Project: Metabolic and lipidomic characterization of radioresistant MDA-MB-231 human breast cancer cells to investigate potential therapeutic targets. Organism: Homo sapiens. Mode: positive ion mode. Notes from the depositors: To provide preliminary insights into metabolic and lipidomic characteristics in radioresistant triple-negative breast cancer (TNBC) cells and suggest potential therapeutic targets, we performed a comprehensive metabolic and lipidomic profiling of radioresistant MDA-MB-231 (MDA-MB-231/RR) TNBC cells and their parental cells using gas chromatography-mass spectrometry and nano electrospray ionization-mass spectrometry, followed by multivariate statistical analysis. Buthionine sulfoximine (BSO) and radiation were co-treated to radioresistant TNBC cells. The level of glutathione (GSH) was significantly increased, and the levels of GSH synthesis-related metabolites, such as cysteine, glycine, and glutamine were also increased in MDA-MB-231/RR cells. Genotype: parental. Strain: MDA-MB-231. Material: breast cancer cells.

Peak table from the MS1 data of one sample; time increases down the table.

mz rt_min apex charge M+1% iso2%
692.6 0.88 1.7e4 - - -
1014.2 0.88 2.8e4 - - -
1034.2 0.88 2.2e4 - - -
830.3 0.88 2.1e4 - - -
532.5 0.88 1.9e4 - - -
824.0 0.88 1.9e4 - - -
1045.0 0.88 1.7e4 - - -
796.3 0.88 1.7e4 - - -
984.7 0.88 1.7e4 - - -
680.1 0.88 1.7e4 - - -
821.3 0.88 2.6e4 - - -
703.6 0.88 2.3e4 - - -
684.2 0.88 2.3e4 - - -
848.3 0.88 1.9e4 - - -
844.3 0.88 1.8e4 - - -
774.7 0.89 2.8e4 - - -
811.8 0.89 2.3e4 - - -
704.6 0.89 2.3e4 - - -
833.3 0.89 2.2e4 - - -
770.4 0.89 2.0e4 - - -
843.2 0.89 2.0e4 - - -
809.7 0.89 2.0e4 - - -
599.8 0.89 1.8e4 - - -
617.0 0.89 1.8e4 - - -
766.5 0.89 1.8e4 - - -
790.9 0.89 3.4e4 - - -
810.8 0.89 2.8e4 - - -
836.7 0.89 1.8e4 - - -
676.3 0.89 1.7e4 - - -
746.7 0.89 3.5e4 - - -
576.6 0.89 3.1e4 - - -
577.3 0.89 2.3e4 - - -
944.0 0.89 2.3e4 - - -
561.3 0.89 2.0e4 - - -
537.1 0.89 2.0e4 - - -
748.5 0.89 1.8e4 - - -
762.5 0.89 3.1e4 - - -
895.6 0.89 2.8e4 - - -
1168.3 0.89 2.3e4 1 92 -
508.7 0.89 2.0e4 - - -
895.0 0.89 1.8e4 - - -
1057.5 0.89 1.7e4 1 77 -
718.5 0.89 3.1e4 1 53 -
797.5 0.89 2.0e4 - - -
833.0 0.89 1.9e4 - - -
627.8 0.89 1.9e4 - - -
686.0 0.90 2.5e4 - - -
750.4 0.90 2.4e4 - - -
789.7 0.90 2.4e4 - - -
721.0 0.90 2.1e4 - - -
610.9 0.90 3.5e4 - - -
734.5 0.90 3.4e4 1 57 -
823.0 0.90 3.0e4 - - -
776.1 0.90 2.8e4 - - -
816.0 0.90 2.3e4 - - -
744.4 0.90 2.3e4 - - -
616.2 0.90 2.1e4 - - -
792.2 0.90 1.9e4 - - -
1016.1 0.90 1.8e4 - - -
758.0 0.90 3.4e4 - - -
795.7 0.90 2.4e4 - - -
564.4 0.90 2.2e4 - - -
797.5 0.90 1.9e4 - - -
744.6 0.90 1.9e4 - - -
1043.0 0.90 1.8e4 - - -
1028.1 0.90 1.8e4 - - -
670.8 0.90 1.8e4 - - -
608.3 0.90 2.5e4 - - -
687.2 0.90 2.2e4 - - -
625.2 0.90 2.1e4 - - -
671.3 0.90 1.9e4 - - -
598.4 0.90 1.8e4 - - -
1044.7 0.90 1.7e4 - - -
1035.6 0.91 2.4e4 - - -
812.5 0.91 2.3e4 - - -
585.4 0.91 2.2e4 1 59 -
768.3 0.91 2.2e4 - - -
600.7 0.91 2.1e4 - - -
985.8 0.91 1.9e4 - - -
533.2 0.91 1.9e4 - - -
1056.7 0.91 1.9e4 1 77 -
609.1 0.91 2.4e4 - - -
565.4 0.91 2.2e4 - - -
806.3 0.91 2.0e4 - - -
944.2 0.91 2.0e4 - - -
820.8 0.91 2.9e4 - - -
808.6 0.91 2.8e4 - - -
985.5 0.91 2.5e4 1 90 -
794.5 0.91 2.3e4 - - -
776.9 0.91 2.1e4 - - -
592.1 0.91 2.1e4 - - -
561.4 0.91 1.8e4 - - -
535.3 0.91 1.7e4 - - -
610.6 0.91 2.6e4 - - -
596.1 0.91 2.6e4 - - -
522.0 0.91 2.0e4 - - -
480.6 0.91 1.9e4 - - -
1069.6 0.91 1.8e4 - - -
790.5 0.91 2.4e4 - - -
1038.4 0.91 2.4e4 - - -
832.3 0.91 2.3e4 - - -
685.1 0.91 2.1e4 - - -
1055.4 0.91 1.9e4 - - -
763.0 0.91 1.8e4 - - -
766.4 0.91 1.7e4 - - -
759.6 0.92 3.5e4 - - -
815.1 0.92 2.8e4 - - -
800.0 0.92 2.5e4 - - -
671.2 0.92 2.0e4 - - -
792.6 0.92 1.9e4 1 53 -
1041.5 0.92 1.9e4 - - -
828.2 0.92 1.7e4 - - -
782.5 0.92 3.4e4 - - -
768.5 0.92 2.6e4 1 61 -
703.5 0.92 2.4e4 - - -
1169.2 0.92 2.1e4 - - -
730.5 0.92 1.9e4 - - -
805.6 0.92 1.7e4 - - -
1014.6 0.92 2.3e4 1 78 -
747.6 0.92 2.7e4 - - -
808.4 0.92 2.6e4 - - -
721.4 0.92 2.5e4 - - -
685.1 0.92 2.4e4 - - -
721.5 0.92 2.1e4 - - -
822.8 0.92 2.0e4 - - -
703.9 0.92 2.0e4 - - -
627.0 0.92 1.8e4 - - -
823.7 0.92 1.8e4 - - -
896.5 0.92 2.7e4 - - -
824.9 0.92 1.9e4 - - -
810.5 0.93 2.9e4 - - -
790.2 0.93 2.5e4 1 47 -
677.1 0.93 2.1e4 - - -
564.8 0.93 2.0e4 - - -
748.3 0.93 1.9e4 - - -
531.8 0.93 1.9e4 - - -
1034.3 0.93 1.8e4 - - -
894.6 0.93 1.8e4 - - -
836.4 0.93 1.7e4 - - -
579.9 0.93 2.3e4 - - -
945.2 0.93 2.2e4 - - -
828.4 0.93 2.1e4 - - -
776.4 0.93 2.1e4 - - -
774.9 0.93 1.9e4 - - -
613.1 0.93 1.9e4 - - -
615.0 0.93 1.9e4 - - -
820.6 0.93 3.0e4 - - -
706.5 0.93 2.8e4 - - -
1034.6 0.93 2.6e4 - - -
576.3 0.93 2.2e4 - - -
1069.7 0.93 1.8e4 1 82 -
798.2 0.93 2.7e4 - - -
986.1 0.93 2.2e4 - - -
813.5 0.93 2.1e4 - - -
1037.6 0.93 1.9e4 - - -
1042.3 0.93 1.9e4 - - -
577.6 0.93 1.8e4 - - -
1015.3 0.93 1.8e4 - - -
685.6 0.93 1.7e4 - - -
1008.5 0.93 1.7e4 - - -
818.3 0.93 3.3e4 - - -
782.1 0.93 2.3e4 - - -
687.7 0.93 1.9e4 - - -
733.9 0.94 2.6e4 - - -
562.5 0.94 2.6e4 - - -
824.4 0.94 2.1e4 - - -
641.0 0.94 1.8e4 - - -
841.0 0.94 1.8e4 - - -
790.4 0.94 2.2e4 - - -
730.5 0.94 1.8e4 - - -
625.4 0.94 1.7e4 - - -
780.4 0.94 1.7e4 - - -
783.6 0.94 3.4e4 - - -
808.5 0.94 2.5e4 - - -
608.3 0.94 2.4e4 - - -
600.8 0.94 2.0e4 - - -
704.2 0.94 1.9e4 - - -
986.2 0.94 1.9e4 - - -
578.6 0.94 3.6e4 - - -
532.1 0.94 3.4e4 - - -
585.0 0.94 2.5e4 - - -
823.1 0.94 2.1e4 - - -
1081.7 0.94 1.8e4 - - -
600.1 0.94 1.8e4 - - -
789.8 0.94 2.8e4 - - -
592.9 0.94 2.7e4 - - -
582.9 0.94 1.8e4 - - -
692.8 0.94 1.7e4 - - -
1054.3 0.94 1.7e4 - - -
775.5 0.94 1.7e4 - - -
896.1 0.95 3.0e4 - - -
943.5 0.95 2.2e4 1 73 -
522.9 0.95 2.2e4 - - -
756.6 0.95 1.7e4 - - -
757.6 0.95 1.7e4 - - -
748.5 0.95 2.7e4 - - -
816.3 0.95 2.6e4 - - -
832.1 0.95 2.4e4 - - -
814.5 0.95 2.4e4 - - -
606.9 0.95 2.0e4 - - -
1033.1 0.95 1.9e4 - - -
598.1 0.95 1.8e4 - - -
780.1 0.95 1.8e4 - - -
641.8 0.95 1.8e4 - - -
808.6 0.95 3.5e4 - - -
594.5 0.95 3.2e4 - - -
814.7 0.95 2.8e4 - - -
805.1 0.95 2.8e4 1 71 -
821.5 0.95 1.9e4 - - -
598.6 0.95 1.8e4 - - -
826.3 0.95 1.7e4 - - -
895.8 0.95 2.9e4 - - -
816.8 0.95 2.8e4 - - -
1036.4 0.95 2.3e4 1 85 -
1032.0 0.95 1.9e4 1 82 -
576.7 0.96 3.0e4 - - -
718.5 0.96 2.9e4 - - -
719.7 0.96 2.8e4 - - -
811.7 0.96 2.0e4 - - -
838.7 0.96 1.8e4 - - -
746.5 0.96 3.6e4 - - -
759.7 0.96 3.0e4 - - -
768.7 0.96 2.4e4 - - -
683.9 0.96 2.0e4 - - -
676.6 0.96 1.7e4 - - -
564.1 0.96 2.6e4 - - -
1034.6 0.96 2.2e4 - - -
599.6 0.96 2.1e4 - - -
624.9 0.96 2.1e4 - - -
796.2 0.96 2.0e4 - - -
591.1 0.96 1.8e4 - - -
911.6 0.96 1.7e4 - - -
746.2 0.96 2.4e4 - - -
834.3 0.96 2.0e4 - - -
776.2 0.96 1.9e4 - - -
944.0 0.96 2.3e4 - - -
817.5 0.96 2.2e4 - - -
842.3 0.96 1.7e4 - - -
896.7 0.97 2.9e4 - - -
811.4 0.97 2.4e4 - - -
1038.7 0.97 2.2e4 - - -
772.6 0.97 2.2e4 - - -
766.5 0.97 1.9e4 - - -
1054.8 0.97 1.7e4 - - -
706.5 0.97 2.9e4 1 59 -
762.4 0.97 2.7e4 - - -
596.0 0.97 2.7e4 - - -
684.0 0.97 2.6e4 - - -
796.6 0.97 2.5e4 - - -
625.0 0.97 2.2e4 1 63 -
843.5 0.97 1.8e4 - - -
1041.6 0.97 1.8e4 1 84 -
758.1 0.97 3.4e4 - - -
833.1 0.97 2.5e4 - - -
944.0 0.97 1.7e4 - - -
577.8 0.97 2.9e4 - - -
789.8 0.97 2.8e4 - - -
508.6 0.97 2.2e4 - - -
684.3 0.97 1.9e4 - - -
1056.5 0.97 1.9e4 - - -
1168.4 0.97 3.1e4 - - -
611.4 0.97 2.9e4 - - -
720.2 0.98 3.5e4 - - -
562.7 0.98 3.3e4 - - -
1035.0 0.98 2.6e4 1 98 -
1041.8 0.98 2.1e4 - - -
805.4 0.98 2.1e4 - - -
792.4 0.98 1.7e4 - - -
610.0 0.98 3.0e4 - - -
770.4 0.98 1.8e4 - - -
668.1 0.98 1.7e4 - - -
532.2 0.98 3.4e4 - - -
769.5 0.98 1.8e4 - - -
561.2 0.98 1.8e4 - - -
576.7 0.98 2.9e4 - - -
733.2 0.98 2.3e4 - - -
809.2 0.98 2.0e4 - - -
1039.2 0.98 1.9e4 - - -
986.5 0.98 2.2e4 - - -
824.1 0.98 2.1e4 - - -
633.1 0.98 1.8e4 - - -
686.0 0.98 1.8e4 - - -
523.1 0.98 1.7e4 - - -
757.7 0.98 1.7e4 - - -
746.8 0.99 3.4e4 - - -
833.9 0.99 2.3e4 - - -
1168.8 0.99 1.9e4 - - -
719.4 0.99 1.8e4 - - -
735.6 0.99 1.8e4 - - -
836.3 0.99 1.7e4 - - -
600.0 0.99 1.7e4 - - -
762.5 0.99 3.0e4 - - -
768.6 0.99 2.6e4 - - -
703.4 0.99 2.6e4 - - -
799.8 0.99 2.3e4 - - -
577.6 0.99 2.0e4 - - -
744.6 0.99 2.0e4 1 57 -
820.5 0.99 2.9e4 - - -
796.6 0.99 2.3e4 - - -
772.7 0.99 2.2e4 - - -
611.7 0.99 2.2e4 - - -
631.0 0.99 2.1e4 - - -
612.9 0.99 1.9e4 - - -
1057.6 0.99 1.7e4 1 80 -
1014.3 0.99 2.8e4 - - -
796.1 0.99 2.0e4 - - -
622.8 0.99 2.0e4 - - -
748.7 0.99 2.0e4 - - -
641.1 0.99 1.9e4 - - -
595.6 0.99 2.6e4 - - -
585.0 0.99 2.5e4 1 44 -
747.6 0.99 2.4e4 - - -
508.7 0.99 2.2e4 - - -
626.6 0.99 1.9e4 - - -
600.9 0.99 1.8e4 - - -
782.6 1.00 3.4e4 - - -
608.6 1.00 3.3e4 - - -
806.6 1.00 2.8e4 - - -
810.5 1.00 2.5e4 - - -
1037.9 1.00 2.4e4 - - -
775.2 1.00 2.0e4 - - -
774.7 1.00 2.7e4 - - -
706.6 1.00 2.6e4 - - -
531.9 1.00 1.8e4 - - -
1072.0 1.00 1.7e4 - - -
985.3 1.00 2.3e4 - - -
580.1 1.00 1.9e4 - - -
623.1 1.00 1.8e4 - - -
834.5 1.00 2.2e4 - - -
684.4 1.00 1.8e4 - - -
578.4 1.00 3.4e4 - - -
759.4 1.00 3.3e4 - - -
985.6 1.00 2.5e4 - - -
1034.3 1.00 2.2e4 - - -
773.2 1.00 1.8e4 - - -
537.3 1.00 1.8e4 - - -
759.8 1.01 3.4e4 - - -
747.5 1.01 2.4e4 - - -
704.4 1.01 2.4e4 - - -
834.5 1.01 2.2e4 - - -
986.0 1.01 2.1e4 - - -
612.5 1.01 2.0e4 - - -
627.2 1.01 1.9e4 1 64 -
480.6 1.01 1.8e4 - - -
794.8 1.01 1.7e4 - - -
734.6 1.01 3.5e4 1 59 -
804.8 1.01 3.1e4 - - -
895.7 1.01 2.9e4 - - -
685.1 1.01 2.5e4 - - -
790.6 1.01 2.4e4 - - -
776.4 1.01 2.3e4 1 51 -
537.2 1.01 1.8e4 - - -
754.5 1.01 1.8e4 - - -
768.4 1.01 2.7e4 - - -
609.3 1.01 2.2e4 - - -
748.5 1.01 2.1e4 - - -
592.1 1.01 1.8e4 - - -
1033.7 1.01 1.8e4 - - -
633.1 1.01 1.7e4 - - -
627.6 1.01 1.7e4 - - -
782.3 1.01 2.6e4 - - -
585.1 1.01 2.6e4 - - -
822.3 1.01 2.3e4 - - -
826.2 1.01 2.0e4 1 84 -
598.6 1.01 1.7e4 - - -
814.2 1.01 1.7e4 - - -
1014.3 1.01 2.7e4 - - -
1035.2 1.01 2.2e4 - - -
627.0 1.01 2.2e4 1 56 -
614.9 1.01 2.1e4 - - -
742.6 1.01 2.0e4 - - -
684.5 1.01 1.8e4 - - -
783.5 1.02 2.5e4 - - -
1036.8 1.02 2.2e4 - - -
822.9 1.02 2.0e4 - - -
825.9 1.02 1.9e4 - - -
586.1 1.02 1.7e4 - - -
784.6 1.02 3.7e4 - - -
818.2 1.02 3.5e4 - - -
594.6 1.02 2.9e4 - - -
564.0 1.02 2.7e4 - - -
1040.4 1.02 2.1e4 - - -
734.5 1.02 3.2e4 - - -
766.5 1.02 2.3e4 - - -
783.5 1.02 2.3e4 - - -
640.6 1.02 2.0e4 - - -
610.7 1.02 3.5e4 - - -
720.8 1.02 2.8e4 1 45 -
832.9 1.02 2.4e4 - - -
774.4 1.02 2.1e4 - - -
685.0 1.02 2.1e4 - - -
815.9 1.02 2.0e4 - - -
575.8 1.02 1.9e4 - - -
773.5 1.02 1.8e4 - - -
576.9 1.02 1.8e4 - - -
812.8 1.02 1.7e4 - - -
759.5 1.02 3.6e4 - - -
810.9 1.02 2.4e4 - - -
790.7 1.02 2.2e4 - - -
1045.7 1.02 1.9e4 - - -
